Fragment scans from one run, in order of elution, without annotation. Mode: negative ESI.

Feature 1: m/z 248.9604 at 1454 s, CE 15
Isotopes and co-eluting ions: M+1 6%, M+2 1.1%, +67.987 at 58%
230.8524 84
212.8628 78
198.9107 100
158.9238 42
136.9213 58

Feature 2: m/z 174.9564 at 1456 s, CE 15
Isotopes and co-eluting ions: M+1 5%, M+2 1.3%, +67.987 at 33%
134.0363 48
123.5939 58
94.9458 100

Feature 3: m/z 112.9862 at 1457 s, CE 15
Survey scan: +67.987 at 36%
102.7677 33
100.0573 100
63.5670 31

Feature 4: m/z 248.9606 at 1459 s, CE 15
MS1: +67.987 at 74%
212.2179 33
175.8955 51
150.0307 55
148.9007 33
136.9301 55
106.1399 92
101.0068 100

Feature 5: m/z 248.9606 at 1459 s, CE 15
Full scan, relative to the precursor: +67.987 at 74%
156.9067 36
144.9438 100

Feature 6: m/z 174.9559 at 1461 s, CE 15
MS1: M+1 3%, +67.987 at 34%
159.9183 53
155.4478 71
128.9501 71
126.7872 76
121.8459 76
64.2258 100

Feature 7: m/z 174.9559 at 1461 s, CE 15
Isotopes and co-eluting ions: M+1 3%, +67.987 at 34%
130.9679 90
86.9752 100

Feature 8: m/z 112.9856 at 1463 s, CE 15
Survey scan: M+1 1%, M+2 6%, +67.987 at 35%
91.0236 100
69.8131 15
56.1197 29

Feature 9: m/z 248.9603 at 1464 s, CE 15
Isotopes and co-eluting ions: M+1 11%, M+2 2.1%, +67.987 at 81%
232.1546 41
231.9570 52
167.0173 52
129.9727 52
111.1467 100
63.9995 31

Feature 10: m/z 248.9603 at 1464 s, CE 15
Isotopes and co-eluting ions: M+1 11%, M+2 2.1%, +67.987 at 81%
231.1536 32
202.9711 100
152.9164 38
52.8897 38

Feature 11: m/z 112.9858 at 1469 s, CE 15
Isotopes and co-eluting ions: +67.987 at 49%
108.2862 100
106.4904 87
69.3107 70

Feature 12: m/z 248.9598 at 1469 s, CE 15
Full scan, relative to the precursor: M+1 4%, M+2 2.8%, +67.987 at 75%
246.7396 43
230.8633 39
211.0296 80
204.2139 37
164.9395 32
144.1053 54
142.1799 58
136.9301 100
136.9249 60
112.9859 47

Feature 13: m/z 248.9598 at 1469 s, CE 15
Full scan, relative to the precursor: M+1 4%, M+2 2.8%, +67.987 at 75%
170.8641 40
157.8859 52
138.9173 100
112.9859 40

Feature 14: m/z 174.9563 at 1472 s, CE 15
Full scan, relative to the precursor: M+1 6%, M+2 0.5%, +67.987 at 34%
171.5215 27
167.9476 32
139.3680 30
115.4851 100
93.8570 56
90.1658 39

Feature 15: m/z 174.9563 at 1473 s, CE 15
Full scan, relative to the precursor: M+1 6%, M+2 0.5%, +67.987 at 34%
102.9689 65
87.9792 100
80.9288 67

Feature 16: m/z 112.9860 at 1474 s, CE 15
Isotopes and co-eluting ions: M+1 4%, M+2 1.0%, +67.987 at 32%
68.5186 17
52.3786 100

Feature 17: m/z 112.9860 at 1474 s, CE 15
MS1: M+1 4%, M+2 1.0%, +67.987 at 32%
106.4870 100
99.9257 94

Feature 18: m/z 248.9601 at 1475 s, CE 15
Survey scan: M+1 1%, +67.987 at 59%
238.9195 100
214.7807 29
180.9138 29
158.9221 45
149.0475 65
122.8452 43
105.9386 23

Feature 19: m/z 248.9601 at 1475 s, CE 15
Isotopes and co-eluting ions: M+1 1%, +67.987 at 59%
230.8494 64
208.0608 100
182.8728 48
180.9237 92
136.9326 36
136.9207 78
112.9813 48

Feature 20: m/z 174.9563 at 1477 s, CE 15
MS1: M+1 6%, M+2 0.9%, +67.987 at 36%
159.8919 79
130.9664 100

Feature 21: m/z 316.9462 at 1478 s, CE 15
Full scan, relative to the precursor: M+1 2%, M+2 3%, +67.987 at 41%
303.0897 69
280.8000 38
274.8166 41
226.8812 90
174.9559 72
144.9570 59
112.9858 100

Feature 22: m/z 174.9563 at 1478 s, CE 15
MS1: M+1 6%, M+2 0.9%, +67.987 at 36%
140.9381 100
69.0689 73

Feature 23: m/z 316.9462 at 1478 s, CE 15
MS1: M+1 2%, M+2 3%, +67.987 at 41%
280.7934 19
136.9301 23
112.9856 100

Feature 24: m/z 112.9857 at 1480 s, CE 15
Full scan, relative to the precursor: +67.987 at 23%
105.3812 30
97.2728 100

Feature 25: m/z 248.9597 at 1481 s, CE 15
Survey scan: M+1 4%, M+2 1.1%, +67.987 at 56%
213.8568 20
184.8693 38
151.0201 43
139.1544 17
119.0262 100
61.9373 19

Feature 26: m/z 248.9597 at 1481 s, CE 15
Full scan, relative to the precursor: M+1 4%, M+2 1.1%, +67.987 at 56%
136.9316 100
113.1345 95

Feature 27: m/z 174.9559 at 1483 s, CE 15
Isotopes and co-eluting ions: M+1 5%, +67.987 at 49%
150.1056 100
120.0516 89
68.7440 67
58.6653 43

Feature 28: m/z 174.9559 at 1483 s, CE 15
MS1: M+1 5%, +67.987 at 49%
147.9612 100
62.5851 45

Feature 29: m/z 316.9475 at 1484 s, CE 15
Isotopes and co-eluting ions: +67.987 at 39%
227.8833 42
226.8778 100
204.0973 60
195.8873 26
184.8767 29
180.9222 73
146.1861 69
140.8963 24
116.9306 53
112.9858 60

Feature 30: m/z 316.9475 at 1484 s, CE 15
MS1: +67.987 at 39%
298.8757 27
272.8821 26
251.8215 20
250.8983 24
248.9183 26
245.7219 23
227.8668 53
224.8856 72
130.9675 26
112.9858 100

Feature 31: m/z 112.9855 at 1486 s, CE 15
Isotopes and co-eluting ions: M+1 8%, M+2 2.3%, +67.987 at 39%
109.9221 69
97.8140 100
97.6128 59
76.6596 72

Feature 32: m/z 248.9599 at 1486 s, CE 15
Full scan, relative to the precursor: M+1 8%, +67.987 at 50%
216.8746 47
188.8784 100
173.9090 34
170.8637 35
156.9095 94
149.0468 65
120.1603 50

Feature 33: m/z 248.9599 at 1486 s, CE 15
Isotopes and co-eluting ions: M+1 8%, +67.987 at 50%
230.8517 100
215.8642 70
180.8590 63
148.0716 100
136.9341 50

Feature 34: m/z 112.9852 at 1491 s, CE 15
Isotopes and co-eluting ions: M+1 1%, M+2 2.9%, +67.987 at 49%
78.8267 88
77.8957 100
76.5040 79
51.2184 79

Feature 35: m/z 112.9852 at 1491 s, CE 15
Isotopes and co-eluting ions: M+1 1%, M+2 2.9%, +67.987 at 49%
93.2702 100

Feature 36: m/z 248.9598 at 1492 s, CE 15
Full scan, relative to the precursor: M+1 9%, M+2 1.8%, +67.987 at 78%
230.1598 91
217.4943 68
183.8709 95
175.6953 100

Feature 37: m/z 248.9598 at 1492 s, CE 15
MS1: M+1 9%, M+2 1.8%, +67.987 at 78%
185.8833 23
165.1440 31
120.1331 100
117.9302 44

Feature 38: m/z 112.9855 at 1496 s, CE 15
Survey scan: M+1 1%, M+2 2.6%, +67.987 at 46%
96.3562 40
74.2405 45
56.6358 100

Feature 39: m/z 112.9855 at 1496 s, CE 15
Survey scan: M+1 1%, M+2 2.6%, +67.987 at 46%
99.9242 57
62.0345 100

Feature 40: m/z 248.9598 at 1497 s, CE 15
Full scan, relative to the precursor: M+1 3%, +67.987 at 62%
178.0706 64
152.9947 100
136.9352 61
125.0235 72
72.0891 44
54.8977 91

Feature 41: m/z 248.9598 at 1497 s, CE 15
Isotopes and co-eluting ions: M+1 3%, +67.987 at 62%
216.3083 100
140.9327 48

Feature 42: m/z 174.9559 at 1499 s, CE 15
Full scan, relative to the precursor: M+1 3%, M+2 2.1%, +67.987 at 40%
54.8097 100

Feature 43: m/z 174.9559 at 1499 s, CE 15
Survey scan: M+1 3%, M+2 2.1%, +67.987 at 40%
131.3553 100
102.9701 92

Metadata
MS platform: Waters SYNAPT G2-S
